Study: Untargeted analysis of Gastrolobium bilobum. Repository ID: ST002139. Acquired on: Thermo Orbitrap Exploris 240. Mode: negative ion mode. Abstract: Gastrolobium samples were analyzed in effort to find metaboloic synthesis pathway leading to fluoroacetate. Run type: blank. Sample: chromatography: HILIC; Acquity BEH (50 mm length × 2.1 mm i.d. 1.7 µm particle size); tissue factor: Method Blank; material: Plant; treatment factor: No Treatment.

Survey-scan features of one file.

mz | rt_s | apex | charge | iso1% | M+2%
466.8166 | 169 | 1.4e5 | - | - | -
232.9318 | 169 | 4.7e4 | - | - | -
280.8869 | 169 | 3.9e4 | - | - | -
184.9505 | 169 | 3.8e4 | - | - | -
586.8190 | 169 | 4.3e4 | - | - | -
196.8942 | 169 | 3.3e4 | - | - | -
79.0176 | 169 | 4.3e4 | - | - | -
128.9595 | 169 | 3.6e4 | - | - | -
226.9274 | 169 | 3.5e4 | - | - | -
100.9049 | 169 | 7.1e4 | - | - | -
161.0456 | 169 | 4.7e4 | - | - | -
203.0754 | 169 | 3.3e4 | - | - | -
187.9417 | 169 | 5.0e4 | - | - | -
68.9960 | 170 | 1.2e5 | - | - | -
180.9774 | 170 | 2.8e4 | - | - | -
178.8651 | 170 | 6.7e4 | - | - | -
164.8362 | 170 | 3.1e4 | - | - | -
336.8220 | 170 | 2.7e4 | - | - | -
100.9048 | 170 | 7.4e4 | - | - | -
156.8947 | 170 | 3.5e4 | - | - | -
150.9829 | 170 | 4.0e4 | - | - | -
191.9285 | 170 | 5.6e4 | - | - | -
187.8887 | 170 | 4.3e4 | - | - | -
282.8846 | 170 | 4.0e4 | - | - | -
207.0510 | 170 | 4.0e4 | - | - | -
79.0176 | 171 | 3.1e4 | - | - | -
182.9706 | 171 | 4.1e4 | - | - | -
256.9463 | 171 | 4.6e4 | - | - | -
384.8462 | 171 | 4.4e4 | - | - | -
227.0535 | 171 | 5.1e4 | - | - | -
248.9605 | 171 | 3.9e4 | - | - | -
334.8244 | 171 | 3.0e4 | - | - | -
170.8333 | 171 | 4.0e4 | - | - | -
349.8668 | 171 | 3.3e4 | - | - | -
194.9886 | 171 | 3.1e4 | - | - | -
182.9743 | 171 | 5.8e4 | - | - | -
91.0241 | 171 | 5.2e4 | - | - | -
308.8637 | 172 | 1.4e5 | - | - | -
183.9867 | 172 | 3.5e4 | - | - | -
190.9232 | 172 | 4.8e4 | - | - | -
82.9719 | 172 | 4.0e4 | - | - | -
159.8937 | 172 | 3.2e4 | - | - | -
100.9048 | 172 | 7.3e4 | - | - | -
192.8903 | 172 | 4.8e4 | - | - | -
232.9319 | 172 | 4.5e4 | - | - | -
128.9595 | 172 | 4.2e4 | - | - | -
132.8646 | 172 | 3.4e4 | - | - | -
68.9960 | 173 | 1.4e5 | - | - | -
191.0197 | 173 | 6.3e4 | - | - | -
318.8907 | 173 | 4.7e4 | - | - | -
234.8324 | 173 | 4.6e4 | - | - | -
66.0098 | 173 | 1.1e5 | - | - | -
150.9829 | 173 | 4.3e4 | - | - | -
205.9233 | 173 | 3.3e4 | - | - | -
344.9789 | 173 | 5.0e4 | - | - | -
96.0204 | 173 | 4.0e4 | - | - | -
80.0016 | 173 | 3.4e4 | - | - | -
206.9780 | 173 | 4.9e4 | - | - | -
102.9488 | 174 | 1.7e5 | - | - | -
247.9600 | 174 | 2.9e4 | - | - | -
227.0572 | 174 | 8.2e4 | - | - | -
102.9020 | 174 | 4.0e4 | - | - | -
159.8938 | 174 | 3.5e4 | - | - | -
408.8232 | 174 | 4.8e4 | - | - | -
310.8578 | 174 | 4.3e4 | - | - | -
207.0510 | 174 | 4.0e4 | - | - | -
164.9285 | 174 | 3.8e4 | - | - | -
146.0347 | 175 | 6.3e4 | - | - | -
190.9228 | 175 | 5.4e4 | - | - | -
170.8333 | 175 | 5.4e4 | - | - | -
203.0756 | 175 | 3.5e4 | - | - | -
144.8945 | 175 | 6.3e4 | - | - | -
275.9061 | 175 | 3.7e4 | - | - | -
160.8927 | 175 | 3.3e4 | - | - | -
68.9960 | 175 | 1.4e5 | - | - | -
91.0125 | 175 | 5.1e4 | - | - | -
203.0742 | 175 | 3.8e4 | - | - | -
231.9552 | 175 | 8.6e4 | - | - | -
337.8609 | 175 | 8.1e4 | - | - | -
208.9770 | 175 | 6.6e4 | - | - | -
205.9233 | 175 | 4.0e4 | - | - | -
191.9320 | 175 | 8.1e4 | - | - | -
68.0016 | 175 | 1.4e5 | - | - | -
100.9049 | 175 | 8.0e4 | - | - | -
192.9331 | 175 | 4.7e4 | - | - | -
161.0456 | 175 | 3.7e4 | - | - | -
79.0176 | 175 | 6.7e4 | - | - | -
108.9356 | 175 | 6.5e4 | - | - | -
282.8850 | 175 | 3.9e4 | - | - | -
204.9565 | 176 | 2.4e5 | - | - | -
353.8488 | 176 | 1.1e5 | - | - | -
227.0605 | 176 | 7.9e4 | - | - | -
248.9608 | 176 | 3.5e4 | - | - | -
318.7983 | 176 | 5.4e4 | - | - | -
195.8945 | 176 | 4.4e4 | - | - | -
258.9593 | 176 | 6.7e4 | - | - | -
298.8351 | 176 | 5.0e4 | - | - | -
134.9880 | 176 | 4.7e4 | - | - | -
387.8424 | 176 | 3.7e4 | - | - | -
68.9960 | 176 | 1.7e5 | - | - | -
334.8635 | 176 | 1.1e5 | - | - | -
366.9844 | 176 | 1.0e5 | - | - | -
147.9401 | 176 | 3.6e4 | - | - | -
100.9049 | 176 | 8.4e4 | - | - | -
482.7891 | 176 | 7.6e4 | - | - | -
80.0016 | 176 | 4.9e4 | - | - | -
252.9963 | 176 | 3.9e4 | - | - | -
152.9785 | 176 | 2.9e5 | - | - | -
306.9376 | 176 | 2.4e5 | - | - | -
258.9514 | 176 | 1.4e5 | - | - | -
338.8599 | 176 | 4.6e4 | - | - | -
324.8348 | 176 | 4.3e4 | - | - | -
280.9383 | 177 | 1.1e5 | - | - | -
183.0023 | 177 | 8.0e4 | - | - | -
210.8841 | 177 | 1.1e5 | - | - | -
275.8797 | 177 | 7.1e4 | - | - | -
187.9417 | 177 | 4.5e4 | - | - | -
168.8754 | 177 | 3.1e4 | - | - | -
184.9504 | 177 | 9.5e4 | - | - | -
289.9367 | 177 | 6.2e4 | - | - | -
136.9836 | 177 | 6.1e4 | - | - | -
408.8228 | 177 | 5.4e4 | - | - | -
96.0203 | 177 | 4.1e4 | - | - | -
228.9605 | 177 | 2.6e5 | - | - | -
207.9762 | 177 | 1.6e5 | - | - | -
232.9316 | 177 | 3.5e4 | - | - | -
159.8868 | 177 | 1.0e5 | - | - | -
232.9521 | 177 | 8.1e4 | - | - | -
307.8560 | 177 | 6.8e4 | - | - | -
194.9886 | 177 | 3.8e4 | - | - | -
82.0285 | 177 | 3.6e4 | - | - | -
257.9552 | 177 | 1.2e5 | - | - | -
316.8012 | 177 | 8.8e4 | - | - | -
247.9600 | 177 | 4.8e4 | - | - | -
188.8879 | 177 | 4.6e4 | - | - | -
145.9308 | 177 | 4.3e4 | - | - | -
184.8898 | 177 | 3.4e4 | - | - | -
297.9849 | 177 | 7.0e4 | - | - | -
226.8010 | 178 | 5.6e4 | - | - | -
275.9061 | 178 | 5.0e4 | - | - | -
155.8970 | 178 | 4.2e4 | - | - | -
162.8934 | 178 | 3.8e4 | - | - | -
207.9311 | 178 | 7.2e4 | - | - | -
82.9719 | 178 | 5.1e4 | - | - | -
210.9496 | 178 | 1.1e5 | - | - | -
195.8946 | 178 | 5.0e4 | - | - | -
80.0016 | 178 | 2.9e4 | - | - | -
182.9779 | 178 | 2.2e5 | - | - | -
96.9696 | 178 | 7.4e4 | - | - | -
318.7982 | 178 | 4.5e4 | - | - | -
163.9857 | 178 | 3.3e4 | - | - | -
100.9051 | 178 | 1.1e5 | - | - | -
191.9320 | 178 | 8.1e4 | - | - | -
128.9750 | 178 | 8.0e4 | - | - | -
178.9043 | 178 | 4.4e4 | - | - | -
68.9960 | 179 | 1.8e5 | - | - | -
187.8887 | 179 | 4.4e4 | - | - | -
128.9596 | 179 | 4.0e4 | - | - | -
232.9319 | 179 | 4.1e4 | - | - | -
386.8413 | 179 | 2.6e5 | - | - | -
207.0510 | 179 | 4.6e4 | - | - | -
346.9784 | 179 | 1.7e5 | - | - | -
256.9641 | 179 | 3.6e4 | - | - | -
184.9928 | 179 | 1.5e5 | - | - | -
230.7663 | 179 | 8.0e4 | - | - | -
100.9050 | 179 | 7.0e4 | - | - | -
232.9597 | 179 | 3.9e4 | - | - | -
191.8552 | 180 | 3.7e4 | - | - | -
194.9888 | 180 | 3.7e4 | - | - | -
61.9894 | 180 | 5.0e4 | - | - | -
224.9087 | 180 | 1.7e5 | - | - | -
230.9984 | 180 | 1.4e5 | - | - | -
196.8942 | 180 | 6.7e4 | - | - | -
68.9960 | 180 | 1.6e5 | - | - | -
404.8462 | 180 | 1.4e5 | - | - | -
57.2489 | 180 | 2.8e4 | - | - | -
120.0316 | 180 | 2.0e5 | - | - | -
227.0558 | 180 | 9.4e4 | - | - | -
161.8846 | 180 | 7.2e4 | - | - | -
80.0016 | 180 | 4.3e4 | - | - | -
229.0091 | 180 | 9.9e4 | - | - | -
190.8424 | 180 | 4.6e4 | - | - | -
476.7762 | 180 | 8.3e4 | - | - | -
178.9575 | 180 | 5.6e4 | - | - | -
384.8459 | 180 | 4.2e4 | - | - | -
254.9390 | 180 | 4.1e4 | - | - | -
75.0087 | 181 | 2.1e5 | - | - | -
100.9051 | 181 | 7.3e4 | - | - | -
212.8817 | 181 | 7.2e4 | - | - | -
146.9619 | 181 | 4.7e4 | - | - | -
135.0424 | 181 | 4.0e4 | - | - | -
163.9858 | 181 | 3.5e4 | - | - | -
188.8876 | 181 | 3.4e4 | - | - | -
227.0608 | 181 | 7.7e4 | - | - | -
376.8123 | 181 | 7.1e4 | - | - | -
349.8672 | 181 | 5.1e4 | - | - | -
168.8755 | 181 | 5.0e4 | - | - | -
206.9665 | 181 | 4.6e4 | - | - | -
175.9594 | 181 | 3.7e4 | - | - | -
214.8799 | 181 | 1.3e5 | - | - | -
275.8798 | 181 | 4.7e4 | - | - | -
187.8610 | 181 | 2.9e5 | - | - | -
210.9836 | 181 | 1.3e5 | - | - | -
297.9849 | 182 | 3.8e4 | - | - | -
232.7639 | 182 | 9.4e4 | - | - | -
163.0248 | 182 | 7.6e4 | - | - | -
108.9356 | 182 | 5.6e4 | - | - | -
166.9937 | 182 | 1.3e5 | - | - | -
337.8611 | 182 | 5.6e4 | - | - | -
203.0749 | 182 | 3.4e4 | - | - | -
239.9031 | 182 | 4.6e4 | - | - | -
180.8620 | 182 | 4.1e4 | - | - | -
232.9521 | 182 | 3.8e4 | - | - | -
189.8581 | 182 | 2.2e5 | - | - | -
234.7614 | 182 | 8.4e4 | - | - | -
175.9597 | 182 | 2.8e4 | - | - | -
68.0016 | 182 | 1.1e5 | - | - | -
182.9747 | 182 | 6.7e4 | - | - | -
146.0347 | 182 | 5.3e4 | - | - | -
173.9262 | 182 | 4.2e4 | - | - | -
271.1662 | 182 | 3.3e4 | - | - | -
68.9960 | 183 | 1.9e5 | - | - | -
236.7588 | 183 | 4.6e4 | - | - | -
246.9877 | 183 | 3.4e4 | - | - | -
227.0547 | 183 | 8.1e4 | - | - | -
190.9228 | 183 | 4.5e4 | - | - | -
168.8363 | 183 | 3.5e4 | - | - | -
540.8207 | 183 | 5.0e4 | - | - | -
157.8719 | 183 | 4.7e4 | - | - | -
162.8934 | 183 | 4.1e4 | - | - | -
297.9850 | 183 | 4.7e4 | - | - | -
316.8746 | 183 | 3.5e4 | - | - | -
265.8510 | 183 | 2.8e4 | - | - | -
387.8423 | 183 | 4.8e4 | - | - | -
203.0747 | 183 | 4.2e4 | - | - | -
203.0740 | 183 | 4.0e4 | - | - | -
80.0016 | 184 | 4.9e4 | - | - | -
349.8669 | 184 | 3.8e4 | - | - | -
195.8945 | 184 | 3.7e4 | - | - | -
100.9050 | 184 | 6.5e4 | - | - | -
108.9356 | 184 | 3.9e4 | - | - | -
216.8771 | 184 | 3.6e4 | - | - | -
340.8358 | 184 | 9.2e4 | - | - | -
194.9887 | 184 | 6.9e4 | - | - | -
232.9320 | 184 | 4.4e4 | - | - | -
118.9926 | 184 | 2.1e5 | - | - | -
91.0241 | 184 | 5.6e4 | - | - | -
190.8885 | 184 | 3.9e4 | - | - | -
264.8819 | 184 | 5.3e4 | - | - | -
183.0054 | 184 | 4.0e4 | - | - | -
114.9899 | 184 | 2.9e4 | - | - | -
472.8336 | 185 | 1.5e5 | - | - | -
540.8210 | 185 | 4.9e4 | - | - | -
199.0068 | 185 | 3.3e4 | - | - | -
174.8650 | 185 | 7.4e4 | - | - | -
87.0087 | 185 | 1.8e5 | - | - | -
227.0608 | 185 | 7.3e4 | - | - | -
75.0087 | 185 | 1.7e5 | - | - | -
332.8694 | 185 | 5.0e4 | - | - | -
226.8011 | 186 | 6.8e4 | - | - | -
162.8391 | 186 | 2.5e5 | - | - | -
164.8362 | 186 | 1.1e5 | - | - | -
175.9595 | 186 | 3.2e4 | - | - | -
146.9233 | 186 | 3.0e4 | - | - | -
147.0188 | 186 | 2.9e4 | - | - | -
408.8232 | 186 | 9.0e4 | - | - | -
82.9719 | 186 | 4.0e4 | - | - | -
190.9239 | 186 | 3.3e4 | - | - | -
285.9086 | 186 | 4.7e4 | - | - | -
207.9310 | 186 | 4.5e4 | - | - | -
144.9434 | 186 | 3.9e4 | - | - | -
335.8909 | 186 | 3.2e4 | - | - | -
227.0573 | 186 | 7.8e4 | - | - | -
190.8424 | 186 | 5.2e4 | - | - | -
236.8303 | 186 | 3.0e4 | - | - | -
476.7760 | 186 | 4.1e4 | - | - | -
79.0176 | 187 | 6.0e4 | - | - | -
307.8559 | 187 | 5.4e4 | - | - | -
190.9347 | 187 | 4.1e4 | - | - | -
203.0748 | 187 | 3.7e4 | - | - | -
158.9786 | 187 | 4.1e4 | - | - | -
108.9356 | 187 | 3.6e4 | - | - | -
135.0425 | 187 | 5.3e4 | - | - | -
80.0016 | 187 | 4.3e4 | - | - | -
273.0203 | 187 | 3.8e4 | - | - | -
121.0394 | 187 | 3.5e4 | - | - | -
227.0616 | 188 | 5.6e4 | - | - | -
184.9844 | 188 | 4.1e4 | - | - | -
238.8701 | 188 | 3.7e4 | - | - | -
160.0377 | 188 | 3.6e4 | - | - | -
183.0024 | 188 | 5.8e4 | - | - | -
128.9595 | 188 | 3.1e4 | - | - | -
275.8798 | 188 | 4.7e4 | - | - | -
182.9971 | 188 | 1.9e5 | - | - | -
229.0057 | 188 | 7.7e4 | - | - | -
232.9443 | 188 | 3.2e4 | - | - | -
229.0090 | 189 | 7.5e4 | - | - | -
190.8883 | 189 | 4.1e4 | - | - | -
227.0542 | 189 | 6.1e4 | - | - | -
256.9204 | 189 | 3.0e4 | - | - | -
178.8153 | 189 | 3.0e4 | - | - | -
129.9364 | 189 | 4.0e4 | - | - | -
476.7760 | 189 | 3.2e4 | - | - | -
119.9470 | 189 | 2.8e4 | - | - | -
182.9739 | 189 | 5.9e4 | - | - | -
338.8593 | 189 | 4.4e4 | - | - | -
80.0016 | 189 | 4.2e4 | - | - | -
232.9320 | 189 | 4.0e4 | - | - | -
191.8553 | 189 | 3.1e4 | - | - | -
334.8636 | 189 | 3.3e4 | - | - | -
400.8567 | 189 | 2.9e4 | - | - | -
82.9719 | 190 | 4.4e4 | - | - | -
68.9959 | 190 | 1.3e5 | - | - | -
144.9432 | 190 | 3.8e4 | - | - | -
183.9866 | 190 | 3.7e4 | - | - | -
236.8304 | 190 | 2.8e4 | - | - | -
68.9960 | 190 | 1.6e5 | - | - | -
227.0569 | 190 | 8.3e4 | - | - | -
248.8872 | 190 | 7.8e4 | - | - | -
540.8212 | 190 | 6.5e4 | - | - | -
212.8816 | 190 | 4.2e4 | - | - | -
324.9082 | 190 | 3.9e4 | - | - | -
203.0754 | 190 | 3.5e4 | - | - | -
297.9848 | 190 | 3.6e4 | - | - | -
79.0176 | 191 | 3.6e4 | - | - | -
203.0738 | 191 | 3.8e4 | - | - | -
190.8885 | 191 | 3.3e4 | - | - | -
238.8700 | 191 | 4.0e4 | - | - | -
183.0028 | 191 | 6.7e4 | - | - | -
135.0425 | 191 | 4.5e4 | - | - | -
108.9356 | 191 | 3.0e4 | - | - | -
310.9310 | 192 | 9.5e4 | - | - | -
234.8719 | 192 | 3.0e4 | - | - | -
163.9857 | 192 | 4.3e4 | - | - | -
182.9744 | 192 | 5.9e4 | - | - | -
273.0204 | 192 | 4.3e4 | - | - | -
146.9622 | 192 | 3.0e4 | - | - | -
212.8814 | 192 | 4.1e4 | - | - | -
161.8846 | 192 | 3.0e4 | - | - | -
316.8746 | 192 | 6.8e4 | - | - | -
162.9780 | 192 | 3.7e4 | - | - | -
187.8888 | 192 | 2.9e4 | - | - | -
160.8420 | 193 | 2.4e5 | - | - | -
236.8305 | 193 | 4.1e4 | - | - | -
474.8347 | 193 | 2.8e4 | - | - | -
178.8154 | 193 | 2.7e4 | - | - | -
367.9068 | 193 | 4.0e4 | - | - | -
114.9899 | 193 | 4.7e4 | - | - | -
335.8910 | 194 | 4.5e4 | - | - | -
256.9207 | 194 | 3.1e4 | - | - | -
227.0592 | 194 | 7.2e4 | - | - | -
183.0033 | 194 | 6.4e4 | - | - | -
162.9780 | 194 | 3.8e4 | - | - | -
394.8908 | 194 | 2.3e5 | - | - | -
232.9443 | 194 | 4.7e4 | - | - | -
90.0277 | 194 | 3.1e4 | - | - | -
163.9856 | 194 | 2.7e4 | - | - | -
225.8974 | 194 | 2.7e4 | - | - | -
227.0620 | 194 | 3.9e4 | - | - | -
128.9596 | 195 | 4.4e4 | - | - | -
161.0456 | 195 | 4.3e4 | - | - | -
273.0203 | 195 | 3.9e4 | - | - | -
324.9082 | 195 | 3.8e4 | - | - | -
174.8649 | 195 | 3.0e4 | - | - | -
182.9742 | 195 | 5.8e4 | - | - | -
297.9849 | 195 | 3.9e4 | - | - | -
203.0741 | 195 | 3.8e4 | - | - | -
57.9757 | 195 | 3.7e4 | - | - | -
462.8782 | 195 | 7.5e4 | - | - | -
207.0510 | 195 | 3.6e4 | - | - | -
162.8934 | 195 | 3.3e4 | - | - | -
128.8780 | 195 | 3.2e4 | - | - | -
436.8788 | 195 | 3.1e4 | - | - | -
199.0067 | 195 | 3.2e4 | - | - | -
68.9959 | 195 | 1.4e5 | - | - | -
378.9184 | 195 | 6.6e4 | - | - | -
338.8590 | 195 | 3.5e4 | - | - | -
144.9918 | 195 | 3.4e4 | - | - | -
227.0559 | 196 | 6.8e4 | - | - | -
135.0425 | 196 | 4.1e4 | - | - | -
333.9383 | 196 | 3.0e4 | - | - | -
96.0203 | 196 | 4.2e4 | - | - | -
530.8658 | 196 | 3.8e4 | - | - | -
474.8349 | 196 | 3.2e4 | - | - | -
191.9318 | 196 | 2.8e4 | - | - | -
184.9844 | 196 | 2.7e4 | - | - | -
196.8943 | 196 | 3.6e4 | - | - | -
79.0176 | 196 | 5.2e4 | - | - | -
183.0033 | 196 | 3.7e4 | - | - | -
108.9356 | 196 | 3.6e4 | - | - | -
132.8646 | 196 | 3.3e4 | - | - | -
203.0749 | 196 | 3.1e4 | - | - | -
229.9373 | 196 | 3.4e4 | - | - | -
325.1843 | 196 | 3.0e4 | - | - | -
400.8571 | 197 | 3.8e4 | - | - | -
144.9433 | 197 | 3.0e4 | - | - | -
240.8708 | 197 | 5.4e4 | - | - | -
129.9758 | 197 | 2.3e5 | - | - | -
121.0394 | 197 | 3.6e4 | - | - | -
163.9857 | 197 | 3.8e4 | - | - | -
